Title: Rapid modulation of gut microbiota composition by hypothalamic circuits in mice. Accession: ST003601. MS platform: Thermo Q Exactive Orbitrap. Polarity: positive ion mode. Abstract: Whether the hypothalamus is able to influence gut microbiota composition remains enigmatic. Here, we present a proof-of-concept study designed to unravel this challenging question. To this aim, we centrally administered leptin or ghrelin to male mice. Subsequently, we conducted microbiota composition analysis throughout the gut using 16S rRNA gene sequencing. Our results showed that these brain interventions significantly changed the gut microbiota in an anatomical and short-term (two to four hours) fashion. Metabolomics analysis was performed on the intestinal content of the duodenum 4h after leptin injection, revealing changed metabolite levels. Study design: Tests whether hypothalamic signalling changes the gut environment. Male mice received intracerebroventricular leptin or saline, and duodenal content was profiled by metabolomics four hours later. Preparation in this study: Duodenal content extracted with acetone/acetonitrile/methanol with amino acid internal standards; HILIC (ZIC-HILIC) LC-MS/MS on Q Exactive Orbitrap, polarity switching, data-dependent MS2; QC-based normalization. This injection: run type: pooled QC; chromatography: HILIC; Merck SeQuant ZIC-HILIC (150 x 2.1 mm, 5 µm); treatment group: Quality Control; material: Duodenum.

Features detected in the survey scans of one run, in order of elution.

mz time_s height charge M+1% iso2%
152.0818 879 5.7e4 - - -
480.6542 879 5.1e4 - - -
114.0623 882 8.4e5 - - -
61.0399 882 3.2e5 - - -
184.1424 882 2.6e5 - - -
278.1602 882 2.4e5 - - -
132.0974 882 2.1e5 - - -
474.2661 882 2.1e5 - - -
79.0430 882 1.6e5 - - -
184.0940 882 1.1e5 - - -
133.0991 882 9.8e4 - - -
283.9976 882 9.5e4 - - -
92.1102 882 7.9e4 - - -
427.1048 882 5.9e4 - - -
124.1000 885 1.2e6 - - -
72.0808 885 8.0e5 - - -
214.6467 885 3.3e5 - - -
90.0581 885 2.2e5 - - -
168.1231 885 1.0e5 - - -
505.2525 885 8.0e4 - - -
117.1023 885 7.4e4 - - -
143.1178 885 7.0e4 - - -
123.0991 885 6.1e4 - - -
352.1972 885 5.1e4 - - -
107.0604 885 4.5e4 - - -
269.1604 889 9.0e5 - - -
428.2864 889 6.5e5 - - -
133.0317 889 3.0e5 - - -
114.0983 889 2.4e5 - - -
385.2553 889 1.7e5 - - -
389.2500 889 1.2e5 - - -
114.0741 889 1.1e5 - - -
190.1072 889 7.2e4 - - -
176.1029 889 6.7e4 - - -
183.0845 889 5.1e4 - - -
182.0301 889 4.5e4 - - -
136.0426 889 4.0e4 - - -
79.9897 892 7.8e5 - - -
440.2196 892 1.3e5 - - -
438.2106 892 1.3e5 - - -
458.2963 892 9.6e4 - - -
227.6546 892 8.8e4 - - -
454.3017 892 8.3e4 - - -
460.2329 892 7.1e4 - - -
214.2529 892 5.8e4 - - -
99.0424 892 5.0e4 - - -
86.0236 892 4.0e4 - - -
95.0239 892 4.0e4 - - -
274.0421 892 3.9e4 - - -
322.1869 895 1.6e6 1 16 -
356.1924 895 3.7e5 - - -
300.6820 895 2.0e5 - - -
453.2453 895 7.5e4 - - -
423.2347 895 6.0e4 - - -
374.2392 898 6.0e5 - - -
395.2285 898 3.9e5 - - -
365.2179 898 3.6e5 - - -
114.0343 898 2.4e5 - - -
634.3222 898 2.3e5 1 37 -
204.1476 898 6.4e4 - - -
105.0699 898 6.0e4 - - -
487.0884 898 4.5e4 - - -
146.0600 898 4.0e4 - - -
457.2399 901 1.9e5 - - -
114.0772 901 6.6e4 - - -
225.1229 901 6.0e4 - - -
132.0768 904 1.6e6 1 4 -
114.0704 904 9.2e5 - - -
262.0503 904 6.2e5 - - -
157.0607 904 5.0e5 - - -
169.0606 904 3.3e5 - - -
304.0222 904 2.4e5 - - -
133.0277 904 2.1e5 - - -
345.2237 904 1.5e5 - - -
137.9832 904 1.4e5 - - -
248.0214 904 1.4e5 - - -
412.1127 904 1.2e5 - - -
317.6646 904 9.0e4 - - -
402.2706 904 6.6e4 - - -
219.1338 904 5.4e4 - - -
234.9468 904 4.8e4 - - -
68.0496 904 4.5e4 - - -
174.1276 904 4.1e4 - - -
384.7717 908 5.2e5 2 51 -
197.1032 908 3.0e5 - - -
322.2121 908 1.9e5 - - -
83.0406 908 1.6e5 - - -
81.0472 908 1.3e5 - - -
205.1544 908 8.7e4 - - -
183.9650 908 7.1e4 - - -
786.5988 908 6.5e4 - - -
326.0040 908 5.5e4 - - -
123.0994 908 3.9e4 - - -
294.1809 911 1.1e6 1 17 -
227.1137 911 4.0e5 - - -
361.2441 911 3.4e5 - - -
389.2503 911 2.3e5 - - -
142.9385 911 1.3e5 - - -
389.2362 911 8.5e4 - - -
271.1396 911 7.3e4 - - -
173.1284 911 6.8e4 - - -
472.2881 911 6.7e4 - - -
149.0711 911 4.3e4 - - -
271.0743 911 3.8e4 - - -
361.1977 914 4.7e5 - - -
345.2492 914 3.1e5 - - -
600.3716 914 1.9e5 - - -
357.2492 914 1.5e5 - - -
533.3280 914 1.1e5 - - -
171.0763 914 7.7e4 - - -
308.0907 914 4.7e4 - - -
164.9204 914 4.2e4 - - -
114.0911 917 1.3e5 - - -
110.0594 917 9.0e4 - - -
130.1086 917 7.8e4 - - -
471.2920 917 5.9e4 - - -
529.3333 917 5.7e4 - - -
138.9953 917 5.7e4 - - -
227.1249 921 1.6e6 - - -
240.1704 921 1.5e6 1 11 -
326.1819 921 5.8e5 - - -
188.1392 921 2.6e5 - - -
397.2188 921 1.3e5 - - -
432.2807 921 1.1e5 - - -
90.9766 921 8.4e4 - - -
402.2451 921 6.6e4 - - -
154.9901 921 5.0e4 - - -
161.0790 921 3.9e4 - - -
331.2335 924 6.6e5 1 15 -
359.2395 924 2.8e5 - - -
184.1079 924 1.1e5 - - -
200.1028 924 7.3e4 - - -
291.0324 924 4.9e4 - - -
114.0860 924 4.7e4 - - -
171.1126 924 4.3e4 - - -
228.1222 924 4.1e4 - - -
189.1345 927 2.6e5 - - -
416.2613 927 2.5e5 - - -
375.2353 927 2.0e5 - - -
505.2798 930 1.5e5 - - -
116.0729 930 8.8e4 - - -
122.0685 930 4.4e4 - - -
167.1178 930 3.8e4 - - -
317.2179 933 7.4e5 - - -
361.2440 933 3.7e5 - - -
289.2061 933 3.6e5 - - -
347.2286 933 3.3e5 - - -
146.6045 933 1.3e5 - - -
159.1127 933 7.8e4 - - -
312.1663 933 7.5e4 - - -
389.6956 933 7.2e4 - - -
282.1786 933 6.3e4 - - -
377.2986 933 5.3e4 - - -
190.0975 937 3.3e5 - - -
478.7435 937 1.6e5 2 59 -
442.2767 937 1.1e5 - - -
723.8556 937 6.1e4 2 79 -
142.9480 940 5.0e4 - - -
383.2032 943 3.4e5 1 16 -
384.7715 943 1.9e5 2 49 -
531.3128 943 7.4e4 - - -
775.3939 943 6.8e4 - - -
444.2808 943 6.1e4 - - -
134.1085 943 6.1e4 - - -
172.1330 943 4.9e4 - - -
158.9640 943 4.6e4 - - -
183.0844 943 4.3e4 - - -
104.0706 946 1.5e6 - - -
62.0603 946 8.1e5 - - -
60.0811 946 2.7e5 - - -
345.2240 946 2.2e5 - - -
374.2394 946 2.2e5 - - -
319.1395 946 1.5e5 - - -
116.1067 946 1.3e5 - - -
381.2128 946 1.0e5 - - -
152.0360 946 1.0e5 - - -
515.3183 946 7.6e4 - - -
148.9934 946 7.5e4 - - -
154.0723 946 6.5e4 - - -
123.9408 946 5.1e4 - - -
310.3099 946 4.5e4 - - -
300.2013 946 4.4e4 - - -
168.0253 946 4.2e4 - - -
176.1279 946 4.0e4 - - -
127.0503 946 3.8e4 - - -
255.1448 949 1.7e6 1 13 -
122.0843 949 1.5e6 - - -
132.0656 949 4.3e5 - - -
121.0648 949 3.7e5 - - -
70.0652 949 2.6e5 - - -
464.2532 949 2.4e5 - - -
132.1066 949 1.3e5 - - -
783.4361 949 1.1e5 - - -
440.2243 949 8.1e4 - - -
264.1443 949 6.8e4 - - -
425.3371 949 4.0e4 - - -
133.1052 952 1.6e6 - - -
115.0632 952 1.2e6 1 5 -
114.0624 952 8.7e5 1 4 7
347.2285 952 7.0e5 - - -
